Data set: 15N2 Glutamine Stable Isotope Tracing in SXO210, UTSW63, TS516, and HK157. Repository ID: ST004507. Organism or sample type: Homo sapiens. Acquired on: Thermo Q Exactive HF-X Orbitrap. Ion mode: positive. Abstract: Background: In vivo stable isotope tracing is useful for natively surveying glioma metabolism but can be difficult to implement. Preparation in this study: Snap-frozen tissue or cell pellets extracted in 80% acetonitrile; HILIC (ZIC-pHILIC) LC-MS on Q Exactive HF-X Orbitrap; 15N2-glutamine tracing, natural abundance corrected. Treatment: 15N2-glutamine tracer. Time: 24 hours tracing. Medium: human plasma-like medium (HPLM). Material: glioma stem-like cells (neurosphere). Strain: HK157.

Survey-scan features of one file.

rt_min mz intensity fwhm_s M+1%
6.32 160.901 1.8e6 29 -
6.34 144.927 3.2e6 29 1
6.38 181.028 2.4e6 28 -
6.38 116.070 2.3e6 4 -
6.38 165.051 1.8e6 46 -
6.38 104.992 1.7e6 7 -
6.38 83.060 1.4e6 43 -
6.42 140.002 7.3e5 17 -
6.46 239.106 7.2e6 3 -
6.46 160.034 1.2e6 3 -
6.48 118.086 8.0e6 6 -
6.48 116.047 1.2e6 3 7
6.48 116.093 1.2e6 3 7
6.48 116.067 6.8e5 6 -
6.50 117.074 1.2e7 6 1
6.50 70.065 1.4e6 9 8
6.50 234.076 7.6e5 21 -
6.52 116.071 2.4e8 6 0
6.52 117.074 1.3e7 3 1
6.52 118.086 1.1e7 10 3
6.52 160.034 2.8e6 6 4
6.52 72.081 1.6e6 8 -
6.52 154.026 8.5e5 7 -
6.52 176.008 8.2e5 8 -
6.52 322.053 6.1e5 8 -
6.52 72.081 5.1e5 9 -
6.54 198.087 1.3e6 9 8
6.54 269.017 8.8e5 16 9
6.65 102.128 2.7e6 6 3
6.65 118.122 2.6e6 5 -
6.69 277.061 1.6e7 7 5
6.69 299.043 4.0e6 9 6
6.69 250.050 4.0e6 7 -
6.69 157.133 3.6e6 6 6
6.69 283.069 2.8e6 10 6
6.69 499.185 1.0e6 7 15
6.69 298.153 5.9e5 5 -
6.69 477.203 5.9e5 7 11
6.69 521.167 5.5e5 7 -
6.71 239.106 5.0e7 9 6
6.71 118.122 4.9e7 6 0
6.71 261.087 1.3e7 9 5
6.71 297.158 4.8e6 7 6
6.71 315.016 8.9e5 8 7
6.71 171.149 5.2e5 71 -
6.71 559.122 5.0e5 7 13
6.73 118.122 5.2e7 6 0
6.73 119.126 2.1e6 6 -
6.73 100.112 1.6e6 6 -
6.77 181.028 2.3e6 19 5
6.77 88.112 1.1e6 8 5
6.79 170.128 1.7e6 12 7
6.81 165.051 2.3e6 15 -
6.81 140.001 7.4e5 17 4
6.81 183.061 5.0e5 22 10
6.83 162.112 9.0e7 8 7
6.83 144.927 2.6e6 14 -
6.83 160.901 1.7e6 19 -
6.84 128.953 1.7e6 14 -
6.86 162.150 5.6e5 10 7
6.88 146.117 9.5e5 7 5
6.90 182.081 4.5e6 8 4
6.90 139.050 7.5e5 6 4
6.92 122.081 1.5e6 12 -
6.92 136.075 7.6e5 8 8
6.92 165.054 5.9e5 7 -
6.96 144.927 2.1e6 11 -
7.04 104.070 1.3e6 5 3
7.08 104.070 2.2e6 6 2
7.08 89.071 9.1e5 71 -
7.12 83.060 1.1e6 21 -
7.12 100.112 9.9e5 4 -
7.14 118.086 2.2e6 22 -
7.16 199.092 3.3e6 4 -
7.18 113.107 7.2e5 22 -
7.18 198.083 6.5e5 7 -
7.22 198.089 1.9e8 7 6
7.22 100.112 2.6e7 5 4
7.22 257.137 1.6e7 6 5
7.22 220.070 8.7e6 7 4
7.22 236.044 6.4e6 6 3
7.22 256.141 5.5e6 7 8
7.22 395.169 2.4e6 5 14
7.22 417.151 1.2e6 6 13
7.22 242.052 1.1e6 9 7
7.22 250.050 1.1e6 9 6
7.22 258.026 1.1e6 9 7
7.22 439.133 5.3e5 6 -
7.22 276.065 4.9e5 7 -
7.25 100.112 1.8e7 5 6
7.25 205.068 6.2e5 9 -
7.27 74.096 7.6e5 9 -
7.31 132.076 6.2e5 4 -
7.33 96.922 6.0e5 14 -
7.35 132.065 1.0e6 4 -
7.37 74.096 1.4e6 8 -
7.37 112.895 4.9e5 12 -
7.41 74.096 1.4e6 29 -
7.43 132.076 2.1e8 6 -
7.45 86.060 6.4e5 9 -
7.47 170.032 5.0e6 6 5
7.47 132.072 1.4e6 8 -
7.49 258.109 1.2e7 8 7
7.49 132.104 4.8e6 6 5
7.49 132.048 3.5e6 8 6
7.49 132.073 2.2e6 6 -
7.49 280.091 1.8e6 8 10
7.49 132.084 1.6e6 8 -
7.49 192.014 1.3e6 9 -
7.51 154.058 5.9e6 9 5
7.51 263.145 5.8e6 6 10
7.51 114.066 2.0e6 8 -
7.51 296.064 1.5e6 6 -
7.51 176.040 1.2e6 9 -
7.51 285.127 1.1e6 6 -
7.51 307.109 6.2e5 7 -
7.52 132.076 6.7e8 5 4
7.52 90.055 1.5e7 6 -
7.52 136.048 2.4e6 9 -
7.52 345.065 5.5e5 8 -
7.54 133.073 3.9e6 9 -
7.54 120.065 3.7e6 3 -
7.54 190.129 6.7e5 10 -
7.54 247.057 4.9e5 6 -
7.56 132.077 6.4e8 9 4
7.56 191.124 6.9e6 11 5
7.56 224.833 6.1e5 10 -
7.58 122.081 4.1e7 7 -
7.60 90.055 4.4e7 3 -
7.60 156.076 1.5e7 3 3
7.64 90.055 4.2e7 5 4
7.64 164.029 1.0e6 6 -
7.64 132.049 8.9e5 6 -
7.64 178.058 7.1e5 5 -
7.66 122.081 1.3e8 3 0
7.66 90.055 7.4e7 6 2
7.66 156.077 6.3e7 5 4
7.66 120.065 3.8e7 5 3
7.66 110.071 1.5e7 5 3
7.66 102.055 4.5e6 7 -
7.66 104.070 4.4e6 6 -
7.66 123.084 3.5e6 6 10
7.66 110.027 2.2e6 5 -
7.66 74.060 2.1e6 7 -
7.66 112.895 1.9e6 6 -
7.66 96.922 1.6e6 7 -
7.66 83.060 1.6e6 41 -
7.66 203.052 1.2e6 6 -
7.66 155.080 1.1e6 8 21
7.66 80.948 8.7e5 8 -
7.66 134.018 7.4e5 5 -
7.66 119.104 6.9e5 5 -
7.68 90.055 3.5e7 3 5
7.68 212.095 1.3e7 10 -
7.68 231.062 9.5e5 10 -
7.68 302.070 6.9e5 7 -
7.68 74.060 5.4e5 9 -
7.70 126.022 6.4e6 3 -
7.70 711.067 7.4e5 7 22
7.72 110.027 2.0e7 5 1
7.72 147.076 6.2e6 3 -
7.72 130.049 3.7e6 6 -
7.72 713.064 8.6e5 8 15
7.73 84.044 3.4e6 3 -
7.73 333.085 5.8e5 8 -
7.75 148.004 5.0e6 3 -
7.75 274.091 1.2e6 8 10
7.75 201.933 1.0e6 8 -
7.75 310.112 8.9e5 6 -
7.75 292.101 5.2e5 7 -
7.77 126.022 9.0e7 6 1
7.77 169.985 2.3e6 8 -
7.77 163.977 2.2e6 5 -
7.77 198.088 2.0e6 8 -
7.77 251.036 1.8e6 6 -
7.77 332.561 6.9e5 7 -
7.77 523.047 5.9e5 6 -
7.77 170.057 5.1e5 6 -
7.77 213.097 5.0e5 10 -
7.79 147.076 3.7e8 6 5
7.79 130.050 2.2e8 3 4
7.79 185.959 2.2e6 8 -
7.79 85.047 1.8e6 9 -
7.79 271.142 1.6e6 6 -
7.79 148.073 1.5e6 9 -
7.79 332.955 1.3e6 7 -
7.79 171.076 1.1e6 9 -
7.79 420.013 8.7e5 6 -
7.79 348.929 8.1e5 6 -
7.79 84.044 7.4e5 5 -
7.79 316.981 7.4e5 7 -
7.79 398.032 7.1e5 6 -
7.79 435.987 7.0e5 5 -
7.79 224.833 6.4e5 11 -
7.79 84.030 6.2e5 6 -
7.79 143.048 5.7e5 7 -
7.79 84.059 5.4e5 9 -
7.79 479.950 5.3e5 7 -
7.79 795.056 4.9e5 3 -
7.85 130.050 1.3e8 7 -
7.85 191.040 3.2e6 5 5
7.85 206.124 2.2e6 9 -
7.85 101.071 2.1e6 10 -
7.85 171.148 5.2e5 201 -
7.85 354.009 5.2e5 6 -
7.85 80.049 5.1e5 11 -
7.85 147.071 5.0e5 8 -
7.87 84.044 4.0e7 7 -
7.87 169.058 2.7e7 7 3
7.87 185.032 1.7e7 7 3
7.87 104.107 7.1e6 7 -
7.87 664.114 4.6e6 10 25
7.87 147.109 1.4e6 7 -
7.87 151.047 1.1e6 7 -
7.87 686.095 9.2e5 8 20
7.87 564.048 6.0e5 7 19
7.87 147.089 5.4e5 6 -
7.87 147.067 4.7e5 11 -
7.89 147.043 1.4e6 5 -
7.89 359.090 9.2e5 7 -
7.89 222.987 6.0e5 7 -
7.91 207.014 3.6e6 7 3
7.91 375.064 9.1e5 6 -
7.92 84.044 1.7e7 6 -
7.94 133.061 4.9e6 3 -
7.94 104.070 8.6e5 6 -
7.96 76.039 1.4e6 3 -
8.00 155.042 3.8e6 6 2
8.00 177.024 2.5e6 6 -
8.00 192.998 1.6e6 6 -
8.00 87.055 7.3e5 7 -
8.00 171.016 7.1e5 6 -
8.04 133.061 1.2e7 5 2
8.10 76.039 1.3e7 5 -
8.10 271.142 1.3e6 7 -
8.12 206.055 7.2e6 10 4
8.12 222.028 5.8e6 9 4
8.12 427.104 2.0e6 6 -
8.12 243.121 1.3e6 7 -
8.12 389.119 1.3e6 7 10
8.12 395.159 8.2e5 7 -
8.14 184.073 2.5e8 8 5
8.14 367.138 4.0e7 6 8
8.14 106.050 9.9e6 3 -
8.14 262.050 9.0e6 8 3
8.14 124.999 1.8e6 7 -
8.14 86.096 1.7e6 8 -
8.14 529.111 6.8e5 6 -
8.14 98.984 6.5e5 7 -
8.14 551.093 5.3e5 8 -
8.16 104.107 2.4e7 7 3
8.16 513.137 2.8e6 8 18
8.16 216.062 1.4e6 9 -
8.16 535.119 8.4e5 9 21
8.17 308.090 7.9e7 9 7
8.17 106.050 1.7e7 5 2
8.17 179.048 1.1e6 9 -
8.17 88.039 7.5e5 7 -
8.17 233.058 6.3e5 8 -
8.19 148.060 3.2e7 3 -
8.19 330.072 2.1e7 9 6
8.21 346.046 1.8e7 8 7
8.21 84.044 1.5e7 3 5
8.21 368.027 8.7e5 9 11
8.23 104.107 2.7e7 7 -
8.23 352.054 1.4e6 10 15
8.23 374.035 8.1e5 9 -
8.25 176.103 3.1e7 7 3
8.25 159.076 1.7e7 7 4
8.25 214.058 8.5e6 8 3
8.25 198.084 5.9e6 7 6
8.25 113.070 1.2e6 7 -
8.27 102.055 1.4e7 5 2
8.27 234.076 7.1e5 13 -
8.27 80.049 5.3e5 9 -
8.29 148.060 2.8e8 8 4
8.29 84.044 5.6e7 5 4
8.29 130.050 5.4e7 5 3
8.29 212.094 7.8e6 10 6
8.29 170.042 1.5e6 6 -
8.29 186.016 1.3e6 7 -
8.29 381.078 6.3e5 16 -
8.29 85.028 5.9e5 7 -
8.29 245.112 4.8e5 8 -
8.29 231.062 4.7e5 13 -
8.31 104.107 2.1e7 5 -
8.31 192.024 3.0e6 8 4
8.31 250.050 2.3e6 16 8
8.31 207.997 1.3e6 8 -
8.31 361.058 5.0e5 7 -
8.33 104.107 2.3e7 14 -
8.33 122.081 8.5e6 14 -
8.33 374.094 9.1e5 10 13
8.33 365.104 7.9e5 20 18
8.33 269.017 6.8e5 17 11
8.35 358.121 8.3e5 9 12
8.36 104.107 1.6e7 5 -
8.36 134.045 7.8e6 3 -
8.36 162.076 1.7e6 7 -
8.38 122.081 7.9e6 5 -
8.38 88.039 1.3e6 3 4
8.40 193.982 1.4e6 7 3
8.40 75.055 5.4e5 33 -
8.42 134.045 2.4e7 5 2
8.42 178.008 2.3e6 7 2
8.42 88.039 2.1e6 5 2
8.42 74.023 5.0e5 7 -
8.42 489.112 4.7e5 9 12
8.44 112.050 5.0e5 9 -
8.46 89.071 1.6e6 66 -
8.48 104.107 8.7e6 5 -
8.50 331.044 4.5e6 9 6
8.50 353.026 1.3e6 8 7
8.62 142.026 1.8e7 5 1
8.62 130.050 1.1e6 14 -
8.62 185.990 9.6e5 10 -
8.62 212.052 8.0e5 7 8
8.62 190.070 6.1e5 7 -
8.64 164.008 3.6e6 10 1
8.64 283.044 1.1e6 6 -
8.64 201.964 9.2e5 10 -
8.64 179.982 7.4e5 8 -
8.64 305.026 6.0e5 6 -
8.66 106.086 1.8e6 5 -
8.68 142.026 1.6e7 8 1
8.71 106.086 5.8e6 3 -
8.73 399.144 7.7e6 15 11
8.73 250.093 1.2e6 14 -
8.73 346.046 7.6e5 14 -
8.75 203.052 4.0e6 6 3
8.75 250.050 3.7e6 15 5
8.75 219.026 5.4e5 7 -
8.79 122.081 9.9e6 8 -
8.79 317.055 7.1e6 10 5
8.79 234.076 2.1e6 15 -
8.79 339.037 7.7e5 8 10
8.81 106.086 1.9e7 8 2
8.81 214.011 2.2e6 6 5
8.81 104.070 6.1e5 43 -
8.83 198.037 6.7e6 6 4
8.85 261.030 4.5e6 13 -
8.85 88.075 1.5e6 16 5
8.87 263.123 1.8e7 7 7
8.87 132.076 4.3e6 3 3
8.87 88.021 3.7e6 5 -
8.87 234.024 1.8e6 10 3
8.87 116.070 5.7e5 15 -
8.87 176.055 5.6e5 7 -
8.87 245.112 5.1e5 7 -
8.89 212.043 5.9e7 8 2
8.89 106.086 1.5e7 7 2
8.89 184.073 3.9e6 16 4
8.89 423.077 2.2e6 6 10
8.89 249.998 1.8e6 8 4
8.89 114.066 1.6e6 8 -
8.89 445.059 1.1e6 6 7
8.89 136.048 6.0e5 8 -
8.91 223.074 3.9e7 9 4
8.91 212.094 1.1e7 9 4
8.91 88.021 4.7e6 5 2
8.91 216.014 1.7e6 9 6
8.91 331.053 1.4e6 9 -
8.91 293.097 1.0e6 9 8
8.91 434.108 5.0e5 7 12
8.92 106.086 1.6e7 10 -
8.92 315.079 1.3e7 12 7
8.92 134.027 1.7e6 9 4
8.94 245.056 3.5e6 13 -
8.94 112.050 9.1e5 13 -
8.94 324.058 7.6e5 9 12
8.96 122.081 9.0e6 10 -
8.98 355.010 1.2e6 8 8
8.98 204.086 7.4e5 10 9
9.00 138.055 5.2e5 9 -
9.04 350.014 2.1e6 11 6
9.16 98.984 4.7e6 5 -
9.18 291.129 1.5e6 7 9
9.20 283.018 4.4e6 8 4
9.20 305.000 1.3e6 11 5
9.20 320.974 1.1e6 11 7
9.20 298.992 9.5e5 8 8
9.20 261.036 8.1e5 8 5
9.20 184.073 7.2e5 9 -
9.20 278.063 6.6e5 8 6
9.22 315.079 1.2e7 8 6
9.22 98.984 5.3e6 6 -
9.22 293.097 2.3e6 6 8
9.22 331.053 8.1e5 7 8
9.22 263.086 6.6e5 8 7
9.24 89.071 1.7e6 9 2
9.27 122.081 8.0e6 8 -
9.27 118.086 2.3e6 8 -
9.27 89.071 1.8e6 5 2
9.43 231.062 3.0e6 13 5
9.47 269.017 7.3e5 18 7
9.59 315.079 1.4e6 9 6
9.59 88.076 5.5e5 11 -
9.61 122.081 7.7e6 8 -
9.61 405.008 1.8e6 9 6
9.68 118.086 2.4e6 28 -
